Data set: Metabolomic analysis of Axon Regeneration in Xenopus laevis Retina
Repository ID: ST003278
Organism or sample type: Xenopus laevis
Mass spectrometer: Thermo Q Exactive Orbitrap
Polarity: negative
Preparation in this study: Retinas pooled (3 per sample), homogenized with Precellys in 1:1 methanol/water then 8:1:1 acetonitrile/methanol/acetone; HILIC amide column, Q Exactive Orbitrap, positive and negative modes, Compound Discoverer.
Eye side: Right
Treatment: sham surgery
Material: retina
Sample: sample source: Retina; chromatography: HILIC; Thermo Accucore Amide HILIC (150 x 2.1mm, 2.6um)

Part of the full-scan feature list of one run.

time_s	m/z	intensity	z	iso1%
12	190.8580	7.7e3	-	-
12	247.8924	7.3e3	-	-
12	179.8414	7.0e3	-	-
12	189.9310	6.9e3	-	-
12	196.9465	6.9e3	-	-
12	170.8701	6.2e3	-	-
12	122.8930	5.8e3	-	-
13	146.9650	2.6e5	-	-
13	107.9927	1.7e5	-	-
13	129.9748	7.8e4	-	-
13	240.9020	4.5e4	-	-
13	249.8488	3.3e4	-	-
13	251.8459	1.7e4	-	-
13	102.9556	1.0e4	-	-
13	145.9488	8.1e3	-	-
13	232.8585	7.3e3	-	-
20	164.8352	2.3e4	-	-
21	134.8639	3.2e5	-	-
21	191.8546	3.7e4	-	-
21	186.8970	2.4e4	-	-
22	137.0081	8.9e3	-	-
23	134.8652	6.4e4	-	-
24	136.8620	2.2e5	-	-
24	160.8412	1.4e5	1	3
24	224.8266	1.4e5	-	-
24	205.8393	8.4e4	-	-
24	231.9434	4.7e4	-	-
24	164.8353	4.4e4	-	-
24	240.9020	4.2e4	-	-
24	159.8686	3.8e4	-	-
24	185.8651	3.7e4	-	-
24	119.9459	3.5e4	-	-
24	209.8334	2.7e4	-	-
24	249.8488	2.5e4	-	-
24	213.8828	2.5e4	1	10
24	159.8779	2.2e4	-	-
24	197.8026	1.9e4	-	-
24	257.8193	1.7e4	-	-
24	251.8459	1.7e4	-	-
24	168.8862	1.6e4	-	-
24	161.8749	1.6e4	-	-
24	209.9487	1.4e4	-	-
24	213.9162	1.3e4	-	-
24	121.9430	1.2e4	-	-
24	188.8941	1.1e4	-	-
24	158.8458	9.6e3	-	-
24	183.8975	7.7e3	-	-
24	197.8143	7.6e3	-	-
24	125.8992	7.2e3	-	-
24	214.8740	7.0e3	-	-
24	199.7992	6.8e3	-	-
24	203.8440	6.2e3	-	-
24	401.8990	6.0e3	-	-
24	206.9213	5.8e3	-	-
24	179.8412	5.7e3	-	-
25	178.9766	7.0e4	-	-
25	158.9902	4.8e4	-	-
25	82.9706	3.6e4	-	-
25	139.0010	1.6e4	-	-
25	208.9874	1.2e4	-	-
25	109.9985	9.4e3	-	-
29	212.8843	5.8e4	-	-
29	160.8429	7.0e3	-	-
30	146.9651	2.5e5	-	-
30	107.9927	1.4e5	-	-
30	129.9748	9.5e4	-	-
30	239.9036	4.0e4	-	-
30	186.8971	3.6e4	-	-
30	180.9725	3.6e4	-	-
30	231.9435	3.5e4	-	-
30	82.9707	3.1e4	-	-
30	119.9459	3.0e4	-	-
30	224.9086	2.9e4	-	-
30	190.9280	2.7e4	-	-
30	128.9586	2.3e4	-	-
30	248.9606	2.3e4	-	-
30	197.9627	2.0e4	-	-
30	207.9183	1.8e4	-	-
30	162.9391	1.5e4	-	-
30	251.8460	1.4e4	-	-
30	316.9214	1.3e4	-	-
30	102.9557	1.1e4	-	-
30	195.9055	1.1e4	-	-
30	143.8642	1.1e4	-	-
30	209.9487	9.8e3	-	-
30	316.9482	9.7e3	-	-
30	422.2304	9.6e3	-	-
30	121.9430	9.5e3	-	-
30	180.8990	8.3e3	-	-
30	325.1846	8.2e3	-	-
30	265.9509	7.5e3	-	-
30	145.9489	7.1e3	-	-
30	215.8768	6.8e3	-	-
30	199.8864	6.6e3	-	-
30	159.8860	5.9e3	-	-
30	189.9311	5.8e3	-	-
31	136.8621	1.8e5	-	-
31	160.8412	1.2e5	-	-
31	162.8383	1.2e5	-	-
31	193.8151	1.0e5	-	-
31	245.8949	5.4e4	-	-
31	198.8080	4.3e4	1	15
31	225.7955	4.1e4	-	-
31	185.8652	3.9e4	-	-
31	138.8592	3.3e4	-	-
31	141.8671	2.0e4	-	-
31	159.8779	1.7e4	-	-
31	244.8068	1.7e4	-	-
31	197.8893	1.6e4	-	-
31	213.8828	1.4e4	-	-
31	168.8863	1.3e4	-	-
31	213.9163	1.2e4	-	-
31	188.8942	1.2e4	-	-
31	178.8149	1.1e4	-	-
31	161.8749	1.1e4	-	-
31	142.8957	9.6e3	-	-
31	105.9593	8.8e3	-	-
31	247.8925	8.0e3	-	-
31	122.8929	7.3e3	-	-
31	109.9985	6.3e3	-	-
32	164.8354	4.1e4	-	-
32	262.9762	2.2e4	-	-
32	194.9881	1.4e4	-	-
32	197.8026	1.3e4	-	-
32	305.9634	9.9e3	-	-
33	68.9944	1.3e4	-	-
33	164.8353	1.1e4	-	-
36	139.0010	1.7e4	-	-
37	298.9431	3.7e4	-	-
37	148.9516	1.7e4	-	-
38	193.8150	5.4e4	-	-
38	178.9766	4.8e4	-	-
39	134.8639	2.4e5	-	-
39	235.0836	1.9e5	-	-
39	201.8016	1.3e5	-	-
39	136.8621	1.3e5	-	-
39	107.9927	7.5e4	-	-
39	223.7985	5.7e4	-	-
39	157.8703	2.7e4	-	-
39	138.8592	2.1e4	-	-
39	82.9706	1.9e4	-	-
39	102.9557	6.6e3	-	-
40	91.0025	1.9e5	1	13
42	265.1481	5.9e4	1	12
42	215.0729	2.5e4	1	10
42	188.9857	1.5e4	-	-
42	135.9699	1.5e4	-	-
42	293.1796	6.7e3	-	-
42	214.0765	6.5e3	-	-
42	172.9906	5.7e3	-	-
43	148.0064	4.2e4	1	5
44	146.9651	2.5e5	-	-
44	155.8733	2.0e5	-	-
44	186.0449	9.4e4	1	6
44	129.9748	8.1e4	-	-
44	245.8949	6.8e4	-	-
44	157.8716	6.7e4	-	-
44	186.8972	6.7e4	-	-
44	239.9037	5.0e4	-	-
44	224.9708	4.9e4	-	-
44	119.9460	3.8e4	-	-
44	190.9280	3.6e4	-	-
44	231.9435	3.6e4	-	-
44	138.8592	3.5e4	-	-
44	240.9021	3.5e4	-	-
44	224.9087	3.5e4	-	-
44	159.8779	3.3e4	-	-
44	207.9183	3.2e4	-	-
44	107.9927	3.0e4	-	-
44	159.8686	2.7e4	-	-
44	213.9164	2.6e4	-	-
44	249.8489	2.0e4	-	-
44	195.9056	1.8e4	-	-
44	139.0010	1.7e4	-	-
44	188.8942	1.7e4	-	-
44	201.0571	1.7e4	-	-
44	251.8460	1.7e4	-	-
44	220.8140	1.6e4	-	-
44	218.8169	1.6e4	-	-
44	213.8829	1.6e4	-	-
44	339.2001	1.4e4	1	16
44	121.9430	1.3e4	-	-
44	122.8931	1.2e4	-	-
44	128.9586	1.2e4	-	-
44	180.8991	1.0e4	-	-
44	215.8769	9.7e3	-	-
44	214.8923	9.6e3	-	-
44	189.9311	9.3e3	-	-
44	214.8741	7.7e3	-	-
44	242.8961	7.5e3	-	-
44	258.9162	7.2e3	-	-
44	275.9063	6.8e3	-	-
44	265.9509	6.0e3	-	-
45	325.1845	5.0e4	1	18
45	421.2270	3.7e4	-	-
45	311.1689	3.2e4	1	19
45	182.9962	2.4e4	-	-
45	218.0932	2.3e4	-	-
45	297.1531	2.0e4	1	18
45	190.9999	1.4e4	-	-
